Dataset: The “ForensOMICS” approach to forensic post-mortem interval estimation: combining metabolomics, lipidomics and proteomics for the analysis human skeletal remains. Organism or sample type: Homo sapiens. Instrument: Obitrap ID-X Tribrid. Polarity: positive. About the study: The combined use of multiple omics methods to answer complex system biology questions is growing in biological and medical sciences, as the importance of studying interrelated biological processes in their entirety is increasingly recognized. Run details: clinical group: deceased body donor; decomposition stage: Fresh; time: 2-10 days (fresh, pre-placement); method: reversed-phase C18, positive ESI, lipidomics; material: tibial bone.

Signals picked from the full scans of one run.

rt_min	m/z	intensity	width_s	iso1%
8.95	825.6218	6.5e5	4	-
8.96	836.6682	2.1e6	6	-
8.96	696.5779	8.1e5	7	-
8.96	442.3383	7.1e5	6	-
8.97	799.6053	6.6e5	6	-
8.97	785.5899	5.4e5	3	-
8.98	923.6928	1.6e6	19	-
8.98	758.2224	1.4e6	5	65
8.98	651.4563	5.3e5	5	-
8.99	744.6345	1.3e6	4	50
8.99	553.7254	1.0e6	13	-
8.99	1030.7910	9.7e5	56	-
8.99	607.7643	7.2e5	5	-
8.99	778.6189	6.1e5	4	-
9.00	1126.8306	1.1e6	13	-
9.00	844.7044	9.2e5	29	-
9.00	584.4736	8.6e5	9	-
9.00	593.0888	6.6e5	12	-
9.01	809.6536	2.5e6	3	60
9.01	1037.7747	2.1e6	15	-
9.01	1169.8536	2.1e6	12	51
9.01	1081.8015	2.0e6	12	-
9.01	910.7714	2.0e6	11	87
9.01	1184.8449	1.8e6	14	65
9.01	929.7601	1.7e6	6	-
9.01	616.9602	9.1e5	13	-
9.01	760.2210	8.3e5	4	-
9.01	933.7157	7.7e5	15	-
9.01	1015.7997	6.9e5	11	-
9.02	742.6199	2.0e6	5	56
9.02	728.6409	1.9e6	5	51
9.02	968.1660	1.0e6	12	-
9.02	909.6227	8.9e5	15	-
9.02	827.6802	8.8e5	8	-
9.02	795.6110	8.3e5	7	-
9.02	775.6040	7.5e5	4	-
9.02	713.0106	6.3e5	7	-
9.02	881.1179	6.2e5	5	-
9.02	672.5269	6.1e5	8	-
9.02	599.3804	5.8e5	8	-
9.03	762.6254	2.0e6	9	52
9.03	656.5316	9.8e5	12	-
9.03	729.5930	8.4e5	29	-
9.03	524.3751	8.2e5	12	-
9.03	959.7340	6.0e5	5	-
9.04	710.5937	2.1e6	7	49
9.04	761.5898	1.2e6	11	-
9.04	1012.7788	7.2e5	6	-
9.05	852.6912	2.4e6	5	43
9.05	783.6890	2.1e6	3	-
9.05	856.7472	1.3e6	7	-
9.05	773.5898	1.2e6	4	54
9.05	987.7668	1.2e6	45	-
9.05	828.6750	1.1e6	9	-
9.05	797.9999	7.9e5	39	-
9.05	985.7349	7.5e5	5	-
9.05	833.6381	6.6e5	8	-
9.06	982.7895	2.5e6	18	-
9.06	989.7837	2.0e6	30	-
9.06	1009.7422	1.4e6	15	-
9.06	936.7839	1.3e6	5	67
9.06	853.6520	1.0e6	18	-
9.06	817.6429	9.2e5	11	-
9.06	999.7990	7.9e5	12	89
9.06	1006.8325	7.3e5	5	-
9.07	736.6095	2.3e6	10	51
9.07	914.7609	2.2e6	17	63
9.07	968.7538	1.7e6	9	-
9.07	759.6113	1.7e6	4	-
9.07	799.6057	1.3e6	5	-
9.07	731.9612	1.2e6	18	-
9.07	513.4193	9.1e5	4	-
9.07	668.9842	9.1e5	5	-
9.07	801.0629	8.0e5	5	-
9.07	1017.8153	7.0e5	8	-
9.07	940.7244	6.7e5	6	-
9.07	946.6544	6.4e5	4	-
9.07	725.6130	6.2e5	5	-
9.07	537.6771	5.6e5	3	-
9.08	519.3775	9.1e5	9	-
9.08	880.7192	7.9e5	11	-
9.08	496.3852	7.8e5	13	-
9.10	808.7010	1.6e6	4	-
9.10	877.6642	7.2e5	8	-
9.10	820.0128	6.8e5	9	-
9.10	942.7887	2.7e6	18	21
9.10	815.6313	1.1e6	4	-
9.10	862.6742	7.5e5	4	-
9.10	931.6357	6.2e5	5	-
9.11	540.4109	5.7e5	5	-
9.12	957.7826	1.3e6	14	-
9.12	936.7877	9.6e5	7	-
9.12	744.6358	7.7e5	3	-
9.13	577.5194	2.7e6	6	42
9.13	816.6734	2.2e6	15	-
9.13	617.5120	1.9e6	6	54
9.13	983.7945	1.7e6	16	44
9.13	954.8210	1.4e6	11	-
9.13	662.5723	1.1e6	7	42
9.13	888.6125	8.7e5	9	-
9.13	751.6280	8.3e5	10	-
9.13	735.0229	8.0e5	4	-
9.13	621.3938	7.0e5	6	-
9.15	728.6402	1.7e6	5	60
9.15	853.6935	7.6e5	4	-
9.15	967.6633	7.0e5	3	-
9.15	776.5736	6.4e5	8	-
9.16	931.7423	1.3e6	6	-
9.17	798.6787	2.7e6	16	-
9.17	827.7020	1.5e6	5	53
9.17	757.0361	9.6e5	27	-
9.17	737.6292	9.0e5	3	-
9.18	812.6874	2.7e6	5	-
9.18	783.6860	1.6e6	6	-
9.18	842.7009	1.3e6	7	68
9.18	873.6792	7.1e5	13	-
9.18	583.4110	5.4e5	2	-
9.18	643.5277	2.4e6	6	50
9.18	666.6033	1.5e6	5	-
9.18	756.6647	1.0e6	7	-
9.18	760.6154	1.0e6	11	-
9.18	509.3841	7.4e5	3	-
9.19	871.7374	2.2e6	24	-
9.19	817.6764	1.1e6	25	-
9.19	524.7093	8.6e5	10	-
9.19	627.4363	5.9e5	3	-
9.19	788.6411	5.8e5	7	-
9.19	745.5895	5.5e5	5	-
9.20	854.7069	2.3e6	10	46
9.20	621.5458	1.3e6	4	53
9.20	664.4594	8.2e5	19	-
9.20	841.5237	7.3e5	10	86
9.20	557.4449	6.7e5	4	-
9.20	469.3616	6.6e5	4	-
9.20	599.3806	6.6e5	7	-
9.20	763.6450	6.4e5	2	-
9.20	891.7485	6.1e5	14	-
9.20	779.0494	5.7e5	6	-
9.21	785.6263	1.0e6	10	75
9.21	540.4113	6.7e5	7	-
9.22	996.8006	1.7e6	7	49
9.22	801.0623	6.7e5	7	-
9.23	698.6088	1.2e6	5	-
9.23	1022.8231	1.2e6	15	59
9.23	845.7175	8.7e5	13	-
9.23	583.0762	8.2e5	8	-
9.23	668.9838	7.0e5	10	-
9.23	735.0231	7.0e5	8	-
9.24	775.9865	9.0e5	36	-
9.24	564.3592	8.2e5	33	-
9.24	726.6261	7.4e5	7	-
9.24	664.5878	7.3e5	6	-
9.24	534.3876	7.3e5	5	-
9.24	1015.8006	6.5e5	14	-
9.24	594.9472	6.2e5	8	-
9.24	628.4633	5.8e5	13	-
9.24	439.3830	5.6e5	14	-
9.25	842.6903	1.4e6	7	-
9.26	789.6841	2.3e6	5	55
9.28	802.6556	2.6e6	5	66
9.28	713.0101	9.3e5	14	-
9.28	552.3518	7.6e5	9	-
9.28	665.7965	6.6e5	3	-
9.29	753.6434	2.4e6	12	-
9.29	578.5867	1.4e6	5	-
9.29	513.4196	6.6e5	11	-
9.29	916.7642	5.8e5	11	-
9.30	943.7233	1.9e6	27	-
9.30	877.6647	8.5e5	13	-
9.30	866.5999	8.4e5	21	-
9.30	578.4136	7.7e5	3	-
9.30	889.7394	7.0e5	13	-
9.30	813.6596	6.9e5	3	-
9.30	646.9706	6.8e5	26	-
9.30	557.4446	6.0e5	5	-
9.31	576.5715	1.7e6	4	36
9.31	519.3775	1.0e6	23	-
9.32	628.6031	1.9e6	6	45
9.32	687.9346	6.8e5	3	-
9.32	708.5124	6.2e5	4	-
9.32	601.4707	5.8e5	5	-
9.33	901.7277	2.2e6	25	-
9.33	916.7234	2.1e6	15	-
9.33	442.3377	5.3e5	6	-
9.34	888.7326	1.2e6	22	-
9.34	583.4105	7.7e5	4	-
9.35	493.3897	7.9e5	27	-
9.35	906.6915	6.1e5	5	-
9.36	770.6498	9.8e5	4	55
9.36	666.1315	8.9e5	8	-
9.36	865.7316	5.3e5	2	-
9.37	835.6850	2.2e6	13	-
9.37	534.0529	1.8e6	4	-
9.37	602.5874	1.6e6	5	37
9.37	917.7252	1.5e6	13	-
9.37	558.4173	8.7e5	33	-
9.37	584.4372	8.0e5	5	-
9.37	672.5259	6.4e5	6	-
9.37	1002.8305	1.1e6	7	69
9.37	483.8789	6.2e5	15	-
